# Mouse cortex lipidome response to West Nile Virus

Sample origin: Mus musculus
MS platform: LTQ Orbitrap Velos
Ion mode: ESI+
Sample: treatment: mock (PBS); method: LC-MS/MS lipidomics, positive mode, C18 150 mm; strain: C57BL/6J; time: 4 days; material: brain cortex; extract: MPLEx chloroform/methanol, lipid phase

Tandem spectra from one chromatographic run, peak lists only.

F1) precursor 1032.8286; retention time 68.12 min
masses <- c(264.2209, 560.6913, 588.6688, 602.4934, 604.7020, 606.6821, 614.6155, 616.6830, 632.7728, 673.6989, 704.5189, 803.4655, 848.8496, 849.7362, 883.7726, 917.0490, 971.8229, 972.7775, 983.9625, 996.2511, 1014.2996, 1015.1249)
heights <- c(95, 84, 360, 104, 74, 159, 419, 232, 96, 101, 72, 105, 378, 79, 62, 59, 82, 999, 102, 76, 237, 304)

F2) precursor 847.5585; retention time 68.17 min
masses <- c(339.4084, 343.3763, 353.4103, 363.4428, 367.4181, 395.4354, 423.5040, 453.5558, 467.5665, 507.3989, 509.4895, 522.3060, 535.5150, 592.3442, 593.5249, 594.3489, 595.3635, 596.3491, 777.7054, 808.0786, 817.7069, 829.5332)
heights <- c(109, 135, 286, 129, 999, 894, 840, 119, 120, 136, 283, 116, 172, 106, 180, 312, 281, 191, 196, 172, 113, 123)

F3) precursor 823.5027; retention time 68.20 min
masses <- c(501.4643, 511.7494, 567.7587, 597.2487, 599.6832, 611.0834, 629.5415, 692.8899, 764.5326, 767.8606, 787.1743, 790.3556, 790.9973, 796.2767, 804.8672, 805.9614, 806.7776, 813.1017)
heights <- c(367, 565, 731, 249, 385, 216, 394, 869, 672, 266, 283, 999, 891, 686, 620, 626, 421, 278)

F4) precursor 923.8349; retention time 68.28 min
masses <- c(317.1563, 457.4126, 573.6019, 594.4608, 595.4290, 603.7222, 619.5153, 641.0901, 649.6321, 651.5441, 803.5170, 835.7096, 864.1799, 865.1392, 865.8246, 876.5267, 880.2717, 881.5974, 889.3439, 904.9474, 905.8615, 916.2076)
heights <- c(102, 131, 133, 125, 217, 80, 119, 121, 180, 75, 203, 270, 146, 143, 172, 91, 94, 233, 172, 373, 999, 82)

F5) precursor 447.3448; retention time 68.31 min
masses <- c(85.0907, 99.0326, 141.0114, 148.9352, 289.0606, 307.1502, 429.4321)
heights <- c(121, 86, 688, 37, 999, 338, 75)

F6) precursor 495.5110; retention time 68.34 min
masses <- c(181.1652, 191.1778, 215.1413, 229.2104, 251.2802, 257.2351, 271.2481, 279.3269, 285.2488, 299.2827, 313.2485, 327.2984, 335.3021, 341.2935, 355.3423, 369.4068, 383.4264, 397.4338, 411.4378, 425.5117, 439.2520, 475.5261)
heights <- c(165, 201, 227, 213, 163, 357, 321, 163, 400, 619, 394, 593, 182, 670, 539, 609, 622, 421, 374, 334, 999, 268)

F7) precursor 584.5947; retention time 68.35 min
masses <- c(148.9830, 197.1966, 201.0647, 261.1849, 264.3288, 291.1330, 369.2481, 377.0371, 458.3211, 495.3421, 496.5481, 497.5154, 512.9211, 513.7285, 524.2612, 539.1630, 554.0948, 557.1271, 566.0857, 566.7017, 567.4603, 568.4499)
heights <- c(259, 278, 417, 256, 847, 344, 335, 243, 212, 338, 401, 309, 234, 253, 416, 550, 261, 461, 999, 980, 864, 638)

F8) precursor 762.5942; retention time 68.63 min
masses <- c(183.9988, 184.9886, 186.0808, 378.3469, 577.5806, 621.5916, 632.7509, 719.5404, 743.7068, 744.7845, 745.8387)
heights <- c(999, 68, 25, 20, 69, 40, 25, 25, 26, 46, 22)

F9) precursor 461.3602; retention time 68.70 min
masses <- c(194.0854, 195.0911, 208.9588, 224.9558, 277.0634, 308.2513, 333.0175, 341.2914, 397.2852, 401.3824, 402.3553, 403.2769, 405.3494, 417.3291, 425.4051, 443.3253, 444.2779)
heights <- c(76, 45, 378, 153, 102, 49, 60, 23, 172, 38, 48, 136, 52, 52, 22, 999, 331)

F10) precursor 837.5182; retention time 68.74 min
masses <- c(339.9623, 340.9317, 445.4294, 446.4395, 463.4478, 464.4771, 653.6315, 791.6046, 820.5566, 821.4434)
heights <- c(126, 23, 146, 527, 314, 999, 45, 40, 65, 205)

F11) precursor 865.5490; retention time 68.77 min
masses <- c(291.0679, 424.3444, 451.4619, 495.9476, 538.3029, 558.4453, 564.6841, 578.4230, 604.6785, 613.6128, 767.8854, 771.9144, 793.8123, 807.6345, 809.2979, 809.9962, 819.0193, 841.9357, 846.8845, 848.0112, 849.1289, 849.9176)
heights <- c(345, 497, 282, 426, 258, 308, 423, 573, 271, 468, 745, 316, 865, 428, 393, 546, 334, 578, 999, 718, 480, 612)

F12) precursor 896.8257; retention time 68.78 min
masses <- c(499.1889, 612.1638, 613.6263, 615.6867, 621.2271, 694.6978, 711.5518, 712.8778, 713.6674, 755.4630, 800.8926, 824.1702, 834.1086, 837.5186, 838.6304, 847.7938, 850.7180, 852.6389, 853.6942, 878.3116, 879.0564, 879.9973)
heights <- c(169, 385, 179, 205, 159, 305, 805, 177, 222, 168, 147, 145, 149, 220, 176, 175, 306, 191, 293, 855, 999, 902)

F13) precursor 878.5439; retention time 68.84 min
masses <- c(187.1148, 339.3706, 371.4334, 391.1372, 489.7126, 553.6470, 594.7848, 595.5795, 597.0792, 599.5410, 600.6062, 603.6776, 604.6248, 668.2808, 739.8046, 787.6511, 791.5599, 819.8077, 835.7280, 859.9548, 864.5271, 875.7402)
heights <- c(65, 51, 79, 48, 90, 54, 60, 148, 81, 75, 85, 74, 999, 43, 60, 88, 61, 101, 71, 190, 47, 67)

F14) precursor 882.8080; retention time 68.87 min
masses <- c(349.3502, 422.3107, 472.5538, 546.6982, 570.4666, 617.3594, 622.4857, 625.8266, 680.5042, 697.6376, 741.4229, 759.3848, 784.7284, 795.4373, 796.2623, 823.6349, 824.5303, 852.4735, 854.8749, 863.9423, 864.9823, 877.0099)
heights <- c(106, 67, 102, 91, 122, 100, 168, 140, 76, 79, 175, 208, 109, 999, 79, 134, 354, 87, 108, 278, 369, 85)

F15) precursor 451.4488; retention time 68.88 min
masses <- c(251.2588, 283.2735, 359.3931, 361.3593, 377.3802, 379.3370, 397.4224, 398.4763, 433.3825)
heights <- c(30, 38, 69, 40, 150, 78, 999, 37, 45)

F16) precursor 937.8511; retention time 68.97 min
masses <- c(244.0943, 291.1377, 329.3546, 347.3021, 558.5576, 627.4419, 629.5868, 655.6442, 656.7938, 685.2809, 686.4004, 688.0635, 744.0706, 768.6942, 866.0494, 889.8691, 896.3270, 896.9827, 909.1144, 918.9705, 919.8661, 921.2184)
heights <- c(69, 332, 72, 326, 85, 153, 885, 367, 140, 314, 80, 91, 147, 102, 67, 80, 71, 100, 234, 199, 999, 100)

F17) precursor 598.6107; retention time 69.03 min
masses <- c(145.0670, 270.1100, 301.1928, 311.3622, 357.3370, 383.4479, 433.4059, 444.4626, 446.4751, 499.4226, 538.3896, 543.5901, 554.4404, 556.6136, 580.6895, 581.4757, 589.0594, 589.7561, 598.6063)
heights <- c(20, 14, 28, 18, 34, 31, 61, 22, 36, 52, 16, 81, 46, 64, 24, 73, 46, 110, 999)

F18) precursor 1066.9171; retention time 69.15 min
masses <- c(440.4922, 767.2665, 780.8146, 809.1046, 850.0256, 852.8879, 925.8972, 931.5969, 979.0781, 983.5154, 985.4235, 991.1343, 1003.8976, 1005.0977, 1007.8761, 1018.9833, 1022.9586, 1024.0824, 1032.2003, 1044.8918, 1049.1141, 1050.1261)
heights <- c(86, 67, 97, 66, 105, 66, 92, 68, 191, 83, 66, 69, 156, 142, 66, 130, 80, 140, 73, 70, 999, 126)

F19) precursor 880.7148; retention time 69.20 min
masses <- c(419.7737, 446.3765, 457.0889, 606.6154, 627.1961, 628.6156, 656.7053, 726.4653, 735.4484, 746.9989, 747.6428, 768.7678, 793.6044, 796.6008, 801.0741, 808.8245, 824.4675, 842.7479, 844.9496, 861.9971, 863.1403, 863.8646)
heights <- c(27, 35, 35, 93, 29, 30, 32, 44, 34, 54, 25, 26, 999, 47, 34, 47, 43, 49, 42, 23, 160, 38)

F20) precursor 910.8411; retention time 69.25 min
masses <- c(441.4435, 507.5701, 529.6471, 626.5640, 649.9043, 650.5446, 655.6306, 656.4417, 657.4204, 749.7338, 817.6403, 819.7150, 823.5543, 833.7233, 836.7662, 851.0598, 852.1293, 853.0400, 863.6635, 892.2517, 893.0580, 894.0225)
heights <- c(206, 221, 121, 170, 243, 248, 140, 263, 125, 283, 125, 141, 249, 142, 170, 528, 195, 126, 133, 154, 999, 295)

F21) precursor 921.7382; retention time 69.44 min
masses <- c(293.2971, 311.3192, 312.3228, 367.1202, 451.5194, 465.7257, 466.5103, 480.4555, 494.3677, 574.9175, 575.5741, 576.6232, 600.6638, 621.5883, 622.4841, 624.5894, 648.6434, 649.5406, 650.5546, 886.9285, 903.9094, 904.7622)
heights <- c(39, 38, 26, 30, 36, 25, 35, 81, 33, 38, 492, 999, 38, 35, 86, 70, 29, 29, 116, 55, 25, 369)

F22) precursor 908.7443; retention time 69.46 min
masses <- c(251.3103, 448.5166, 492.4304, 614.6057, 634.3923, 655.1370, 657.2307, 707.7086, 800.9998, 804.5200, 820.6981, 821.3855, 855.8760, 867.0189, 873.4966, 875.7754, 877.7333, 889.9498, 890.9417, 891.8234, 893.8119, 905.8834)
heights <- c(135, 221, 355, 194, 145, 161, 307, 348, 330, 388, 251, 617, 143, 252, 162, 338, 143, 578, 999, 341, 494, 298)

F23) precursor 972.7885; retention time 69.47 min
masses <- c(339.2030, 625.5737, 626.6000, 627.5714, 649.5858, 650.6057, 651.5718, 939.7281, 953.7606, 954.7395, 955.8723)
heights <- c(214, 445, 925, 696, 193, 454, 484, 203, 267, 454, 999)

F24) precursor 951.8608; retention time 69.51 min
masses <- c(351.3135, 621.5132, 622.5504, 623.5503, 624.5756, 643.6055, 645.5405, 646.5190, 647.5925, 648.4584, 655.6405, 671.5982, 693.5436, 694.6176, 695.5741, 696.6544, 908.0819, 909.1115, 933.0649, 933.8798, 934.9640, 942.1284)
heights <- c(73, 192, 614, 999, 267, 46, 466, 401, 390, 44, 59, 162, 95, 333, 686, 38, 33, 35, 151, 221, 142, 39)

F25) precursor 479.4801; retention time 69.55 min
masses <- c(387.4168, 389.4773, 405.4375, 407.3788, 425.4179, 426.4652, 479.4860)
heights <- c(35, 23, 156, 46, 999, 67, 166)

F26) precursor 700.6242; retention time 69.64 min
masses <- c(90.0239, 95.0861, 97.1008, 106.8606, 148.9429, 167.1924, 192.9394, 337.2773, 378.9755)
heights <- c(752, 999, 573, 661, 525, 600, 628, 808, 689)

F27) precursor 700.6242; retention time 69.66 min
masses <- c(349.3660, 447.3809, 459.3924, 460.9842, 462.2737, 532.6909, 555.5765, 580.9519, 588.7101, 602.6099, 627.6663, 641.5021, 659.7130, 672.8717, 682.6498, 683.7329, 684.8204)
heights <- c(24, 22, 20, 27, 21, 39, 30, 31, 27, 29, 21, 37, 24, 28, 215, 999, 78)

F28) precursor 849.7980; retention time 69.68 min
masses <- c(274.9375, 511.9924, 523.5662, 538.2595, 545.5412, 547.2540, 569.5312, 576.5435, 593.5561, 594.6572, 596.3765, 599.7391, 621.5849, 622.3160, 651.6823, 653.4391, 787.6479, 793.6777, 813.9462, 822.6844, 831.7644, 849.8075)
heights <- c(14, 18, 30, 13, 94, 23, 48, 13, 75, 15, 35, 47, 98, 26, 16, 16, 14, 21, 20, 23, 14, 999)

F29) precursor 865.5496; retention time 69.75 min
masses <- c(293.3552, 339.9449, 363.6757, 473.5714, 491.5128, 492.3818, 544.4957, 608.9780, 830.1300, 847.8956, 848.7212)
heights <- c(25, 146, 21, 582, 999, 49, 21, 25, 21, 96, 123)

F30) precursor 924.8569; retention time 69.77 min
masses <- c(351.2390, 597.5809, 598.5004, 599.5785, 600.5555, 621.5122, 622.5056, 643.5358, 645.5934, 646.4729, 647.5739, 669.5167, 670.5570, 907.2556, 907.9882)
heights <- c(22, 100, 29, 69, 28, 999, 299, 27, 47, 28, 21, 477, 158, 25, 33)

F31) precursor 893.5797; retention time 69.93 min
masses <- c(395.1645, 437.4483, 511.3503, 522.5188, 606.8008, 613.1959, 633.4453, 667.5997, 694.6039, 718.7623, 771.3013, 821.6067, 824.0188, 833.6442, 835.8439, 848.3173, 851.1965, 854.8418, 863.5663, 872.0571, 874.9681, 876.0099)
heights <- c(292, 287, 288, 199, 239, 270, 301, 189, 315, 259, 194, 259, 317, 245, 311, 226, 194, 782, 287, 292, 999, 919)

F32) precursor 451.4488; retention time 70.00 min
masses <- c(191.1666, 205.2380, 359.4401, 377.4311, 379.4258, 391.3177, 397.4283, 398.4026, 433.4318, 434.4073)
heights <- c(22, 21, 35, 113, 64, 26, 999, 72, 23, 29)

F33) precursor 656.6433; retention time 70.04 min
masses <- c(203.1696, 213.1733, 214.1949, 264.2387, 354.2968, 372.3615, 373.3839, 377.3200, 399.9773, 453.3593, 471.4495, 480.5353, 481.5013, 494.8116, 495.5426, 558.4088, 583.6760, 597.6548, 601.5290, 621.6282, 638.5278, 639.5442)
heights <- c(97, 185, 216, 117, 199, 104, 105, 158, 127, 97, 111, 502, 669, 133, 119, 99, 136, 262, 219, 102, 194, 999)

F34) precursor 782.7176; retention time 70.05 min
masses <- c(124.9994, 146.9816, 184.0730, 252.2677, 264.2682, 509.4548, 523.4730, 537.4884, 577.5183, 599.5003, 723.4885)
heights <- c(32, 250, 999, 21, 122, 33, 23, 28, 85, 119, 35)

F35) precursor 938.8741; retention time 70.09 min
masses <- c(95.0851, 157.1220, 171.1027, 185.1543, 199.1666, 214.9267, 227.2024, 241.2154, 274.9290, 429.1431, 451.4494, 479.4872, 493.5011, 507.5126, 540.3073, 922.7466)
heights <- c(232, 220, 250, 340, 271, 203, 213, 386, 204, 253, 399, 490, 468, 999, 187, 312)

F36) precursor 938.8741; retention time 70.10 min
masses <- c(479.5840, 507.4818, 521.5923, 631.6077, 632.4333, 635.5684, 656.6741, 657.7673, 684.5161, 693.8405, 749.5408, 777.7841, 825.0139, 856.6268, 878.8911, 880.0192, 880.8684, 909.9469, 920.0338, 920.9833, 921.8716, 922.7572)
heights <- c(215, 147, 173, 430, 188, 188, 197, 156, 149, 203, 144, 152, 150, 182, 303, 151, 194, 184, 261, 999, 752, 139)

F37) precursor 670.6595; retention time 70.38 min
masses <- c(311.2846, 349.4158, 385.2817, 408.4762, 438.3435, 439.3095, 458.3808, 460.9038, 503.3871, 520.2941, 551.6328, 573.3995, 588.5928, 611.4713, 621.6002, 625.6826, 633.9058, 634.8622, 643.5732, 652.6788, 653.5969, 654.6284)
heights <- c(145, 144, 793, 165, 126, 166, 126, 140, 130, 201, 134, 235, 127, 299, 147, 153, 176, 156, 245, 999, 581, 334)

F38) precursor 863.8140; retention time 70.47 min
masses <- c(301.1915, 425.6675, 447.2594, 468.4514, 507.4664, 512.6627, 551.4241, 577.8282, 610.2704, 611.4537, 612.3875, 652.5453, 661.4631, 737.7059, 741.9076, 776.7676, 804.9073, 813.9062, 822.9913, 829.9083, 831.5975, 844.6545)
heights <- c(260, 315, 286, 260, 398, 434, 741, 300, 557, 999, 332, 375, 261, 399, 457, 580, 763, 505, 376, 444, 314, 360)

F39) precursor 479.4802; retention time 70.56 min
masses <- c(387.4603, 406.4824, 407.4783, 425.4288, 426.4312, 461.4091, 462.3560, 479.4832)
heights <- c(55, 28, 77, 999, 116, 64, 32, 167)

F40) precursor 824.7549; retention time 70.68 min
masses <- c(522.5964, 523.6459, 524.4943, 525.4901, 537.5474, 539.6510, 549.5746, 550.5295, 551.5375, 552.5416, 553.5154, 565.6172, 577.5904, 578.5886, 579.5777, 644.7725, 807.0996, 807.8352)
heights <- c(22, 133, 309, 323, 27, 27, 197, 707, 999, 596, 616, 45, 50, 191, 223, 28, 113, 301)

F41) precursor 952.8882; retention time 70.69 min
masses <- c(341.3408, 627.6530, 647.5022, 649.5351, 650.4319, 669.5563, 934.0763, 934.9641, 935.7777)
heights <- c(29, 58, 27, 999, 28, 618, 42, 71, 58)

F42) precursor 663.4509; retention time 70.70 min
masses <- c(383.1398, 439.2028, 495.2649, 551.3281)
heights <- c(116, 493, 999, 132)

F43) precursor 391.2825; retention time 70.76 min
masses <- c(113.0827, 148.9628, 166.9510, 261.0001, 279.0992, 280.0775, 373.2538)
heights <- c(297, 955, 250, 235, 999, 20, 80)

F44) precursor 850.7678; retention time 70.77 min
masses <- c(548.5895, 549.5438, 550.4714, 551.5887, 552.5208, 553.5151, 554.4489, 575.5103, 576.5857, 577.5862, 578.7236, 579.6123, 604.7180, 665.5668, 815.8298, 833.6910, 850.7617)
heights <- c(21, 113, 311, 501, 516, 496, 26, 172, 892, 999, 436, 446, 40, 20, 47, 265, 298)

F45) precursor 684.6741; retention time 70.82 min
masses <- c(269.2014, 270.1659, 297.1918, 298.3292, 299.2753, 340.9682, 355.1410, 423.4913, 424.4413, 425.4286, 429.1168, 430.0699, 438.4915, 439.4865, 451.4164, 452.5038, 453.5083, 466.6788, 467.5658, 666.5887, 667.7358, 668.6874)
heights <- c(335, 531, 224, 398, 282, 209, 291, 191, 706, 431, 614, 999, 188, 323, 273, 996, 995, 317, 295, 213, 551, 188)

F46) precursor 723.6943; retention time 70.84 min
masses <- c(361.2556, 364.3259, 400.1312, 412.3643, 463.1739, 486.3568, 494.4315, 533.5207, 584.3207, 599.6626, 600.6619, 604.6365, 625.5742, 626.6271, 648.6052, 665.8671, 681.5565, 686.5756, 705.8390, 706.6763, 707.6278, 715.1537)
heights <- c(194, 999, 80, 97, 72, 92, 88, 85, 103, 256, 121, 80, 236, 206, 137, 173, 798, 109, 397, 824, 346, 104)

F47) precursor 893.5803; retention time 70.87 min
masses <- c(340.0623, 347.3018, 519.5893, 520.6639, 620.0693, 876.4410)
heights <- c(112, 27, 999, 23, 23, 139)

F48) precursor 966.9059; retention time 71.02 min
masses <- c(415.1960, 478.3335, 507.5721, 535.5133, 567.6584, 684.6132, 709.7266, 710.5609, 749.7827, 833.8099, 868.8782, 879.4857, 881.8657, 894.8955, 906.7944, 920.8337, 934.9341, 940.5863, 947.9419, 948.9108, 949.8462, 950.8737)
heights <- c(170, 129, 166, 141, 107, 122, 444, 531, 112, 105, 141, 200, 166, 182, 164, 149, 211, 183, 196, 999, 496, 136)

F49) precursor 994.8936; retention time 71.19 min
masses <- c(423.4657, 451.4873, 479.4958, 553.5629, 567.4415, 581.5192, 609.5436, 637.6561, 735.7511, 749.7965, 777.7106, 791.8085, 805.8893, 819.7773, 833.8406, 847.9690, 861.8823, 875.8784, 912.9011, 977.0078, 977.8987, 978.8794)
heights <- c(274, 623, 999, 641, 294, 636, 261, 280, 238, 273, 207, 280, 306, 376, 504, 247, 367, 230, 713, 652, 449, 317)

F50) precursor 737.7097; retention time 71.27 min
masses <- c(192.0711, 367.3669, 377.1943, 412.2011, 424.4861, 465.7747, 466.5310, 482.3721, 497.7716, 513.9299, 525.5935, 537.2178, 558.8219, 597.7163, 607.2783, 608.2038, 611.4083, 640.3542, 678.3094, 719.6746, 720.7671, 721.7311)
heights <- c(96, 138, 89, 91, 96, 175, 116, 116, 91, 128, 128, 112, 225, 170, 113, 100, 92, 144, 207, 727, 999, 146)

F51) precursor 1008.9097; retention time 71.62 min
masses <- c(451.5154, 479.5625, 507.6206, 539.4482, 553.4464, 567.4926, 595.5636, 735.6903, 749.7561, 777.8529, 804.7599, 805.8423, 819.8044, 833.8613, 847.8278, 875.9900, 926.8967, 973.1553, 990.0225, 990.9929, 991.9601, 992.9360)
heights <- c(470, 773, 999, 860, 419, 973, 808, 505, 424, 336, 348, 511, 375, 536, 354, 491, 867, 297, 325, 796, 626, 841)

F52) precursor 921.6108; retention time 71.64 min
masses <- c(307.3593, 340.1013, 407.4088, 445.7988, 529.6439, 547.6023, 636.4288, 650.7041, 655.5281, 669.8109, 789.7344, 834.0570, 836.7159, 843.5826, 862.7494, 884.8203, 885.9545, 889.7157, 894.0366, 902.9136, 903.7864, 904.6798)
heights <- c(25, 45, 30, 41, 722, 999, 36, 31, 28, 50, 36, 27, 33, 32, 38, 50, 79, 29, 29, 42, 174, 116)

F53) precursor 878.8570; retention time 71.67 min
masses <- c(451.5140, 493.9792, 521.5969, 552.6300, 553.5872, 576.0032, 576.6409, 577.5986, 578.5673, 579.5606, 580.5504, 581.5105, 603.6530, 604.5280, 605.5538, 606.7615, 607.6833, 608.7085, 841.5918, 860.9889, 862.0015, 878.8600)
heights <- c(47, 43, 63, 149, 142, 35, 234, 531, 589, 426, 295, 382, 82, 402, 500, 32, 83, 38, 32, 43, 276, 999)

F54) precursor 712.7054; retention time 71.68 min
masses <- c(269.1443, 270.1616, 297.2131, 298.1895, 312.2253, 325.3224, 326.2766, 327.3365, 396.4322, 424.3926, 425.4529, 438.4074, 439.4075, 451.4242, 452.4263, 453.5060, 466.5285, 467.4000, 480.4842, 481.5032, 694.7588, 695.6722)
heights <- c(291, 237, 505, 580, 170, 232, 338, 151, 163, 481, 303, 215, 236, 293, 900, 999, 278, 233, 429, 551, 154, 229)

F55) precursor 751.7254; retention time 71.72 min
masses <- c(182.1868, 421.2217, 425.4579, 443.3569, 500.8576, 535.5750, 620.3761, 640.6761, 653.8368, 654.6759, 667.5991, 672.2218, 708.4160, 721.8881, 729.2327, 733.5770, 741.8726, 751.7277)
heights <- c(38, 66, 25, 43, 23, 29, 25, 79, 78, 27, 25, 68, 37, 27, 10, 181, 20, 999)

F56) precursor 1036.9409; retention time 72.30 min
masses <- c(367.3896, 423.5116, 451.4961, 479.5388, 507.5547, 521.5504, 535.6299, 567.4615, 595.5979, 623.5871, 637.5079, 707.6782, 749.7462, 763.7480, 777.7166, 805.7927, 875.7445, 954.8755, 1018.0193, 1019.0511, 1020.0123, 1020.8906)
heights <- c(338, 258, 349, 683, 737, 237, 346, 572, 539, 428, 275, 233, 245, 473, 492, 487, 287, 999, 455, 784, 439, 455)

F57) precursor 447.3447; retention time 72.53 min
masses <- c(99.0626, 141.0629, 148.9572, 289.0616, 307.2359, 429.3352)
heights <- c(129, 584, 48, 999, 314, 36)

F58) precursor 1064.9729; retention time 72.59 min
masses <- c(495.4986, 535.9244, 651.7877, 807.8662, 822.6906, 858.0239, 875.8146, 914.7007, 924.8931, 926.7174, 945.3508, 967.0436, 996.0354, 1004.5177, 1007.0558, 1018.1115, 1019.0880, 1020.9030, 1029.3702, 1047.1273, 1048.3368, 1058.4651)
heights <- c(51, 55, 93, 71, 83, 53, 95, 70, 170, 75, 56, 297, 90, 60, 97, 65, 195, 80, 124, 999, 245, 122)

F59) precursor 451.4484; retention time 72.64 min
masses <- c(153.1014, 181.1356, 242.2147, 251.2293, 279.3105, 309.7571, 316.3908, 336.0475, 361.4211, 363.2882, 367.0218, 377.4335, 379.4162, 391.3147, 393.3826, 397.4282, 398.4443, 405.3473, 409.4078, 415.3878, 433.3955, 434.3711)
heights <- c(38, 38, 34, 37, 43, 34, 33, 36, 32, 53, 37, 158, 67, 95, 35, 999, 56, 47, 49, 70, 412, 219)

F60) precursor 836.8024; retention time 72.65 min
masses <- c(131.1220, 136.1418, 174.0830, 184.0729, 185.0762, 188.0617, 228.0103, 255.9954, 272.7511, 307.7335, 416.7512, 418.9065, 521.0978, 645.2880, 660.2068, 818.7981)
heights <- c(53, 49, 47, 999, 92, 59, 54, 52, 48, 46, 45, 55, 53, 56, 56, 57)

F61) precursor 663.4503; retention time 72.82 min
masses <- c(383.1401, 439.2029, 495.2651, 551.3284)
heights <- c(112, 501, 999, 141)

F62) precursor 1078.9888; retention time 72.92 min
masses <- c(504.2674, 644.5848, 658.6834, 664.7118, 786.7648, 808.2727, 816.9883, 840.8728, 924.7723, 945.8433, 955.6882, 1001.0763, 1022.9104, 1027.9081, 1032.9095, 1034.0774, 1057.0790, 1061.1062, 1062.1425, 1064.2842, 1071.8756, 1074.8105)
heights <- c(54, 91, 65, 86, 50, 101, 102, 78, 56, 322, 139, 237, 52, 155, 54, 141, 73, 999, 183, 47, 64, 155)

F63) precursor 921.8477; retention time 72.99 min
masses <- c(362.4279, 410.4696, 564.7161, 580.5229, 592.5903, 621.2484, 622.7521, 636.5604, 648.6576, 649.6185, 650.7273, 662.7480, 665.1014, 665.7468, 782.8060, 787.3636, 836.7402, 838.8035, 865.9545, 903.9532, 904.8899, 905.8479)
heights <- c(96, 90, 92, 114, 217, 87, 301, 108, 276, 83, 413, 229, 135, 110, 129, 83, 99, 669, 105, 566, 999, 315)
